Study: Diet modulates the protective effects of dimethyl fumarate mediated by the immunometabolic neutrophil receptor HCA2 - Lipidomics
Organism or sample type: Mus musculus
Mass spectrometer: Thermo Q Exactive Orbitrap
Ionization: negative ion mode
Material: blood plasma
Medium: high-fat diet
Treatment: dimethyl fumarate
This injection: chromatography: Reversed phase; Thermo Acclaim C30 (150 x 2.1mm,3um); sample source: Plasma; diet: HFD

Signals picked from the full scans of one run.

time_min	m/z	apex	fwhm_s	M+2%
8.65	771.5187	1.6e5	24	-
8.79	1556.1464	5.9e5	12	-
8.79	1626.1002	5.4e5	16	-
8.79	2340.6563	4.8e5	9	-
8.79	1529.1267	3.8e5	19	-
8.79	908.5625	3.3e5	16	-
8.85	1622.1333	6.7e5	13	-
8.85	1754.0482	5.7e5	13	86
8.85	265.6364	5.6e5	13	-
8.85	1598.0944	5.5e5	16	-
8.85	265.7478	5.1e5	13	-
8.85	746.5133	4.2e5	16	-
8.85	303.2323	3.9e5	16	-
8.85	986.5064	3.6e5	13	-
8.85	2380.6620	2.4e5	12	-
8.90	843.5482	5.2e5	22	-
8.90	1652.1387	4.6e5	13	-
8.90	808.5346	3.6e5	19	-
8.90	1625.1227	3.2e5	13	-
9.02	1499.1082	6.1e5	16	-
9.02	2435.6689	4.9e5	23	-
9.12	794.5312	6.8e5	17	-
9.12	689.5600	6.4e5	13	-
9.12	962.5052	4.4e5	17	-
9.12	279.2326	4.2e5	17	-
9.12	2332.6854	3.5e5	20	-
9.12	884.5643	3.5e5	21	-
9.12	804.1652	2.7e5	17	-
9.12	2453.6459	1.8e5	24	-
9.17	1706.0497	6.3e5	17	-
9.17	559.4735	6.1e5	24	-
9.17	2454.6520	4.7e5	17	-
9.17	343.9944	4.0e5	30	-
9.17	810.5288	3.3e5	29	-
9.17	1578.1133	2.0e5	18	-
9.24	438.0977	6.5e5	17	-
9.24	1696.0941	4.5e5	27	46
9.24	293.1755	3.6e5	56	-
9.30	872.6018	5.8e5	27	-
9.30	2420.7173	4.1e5	11	-
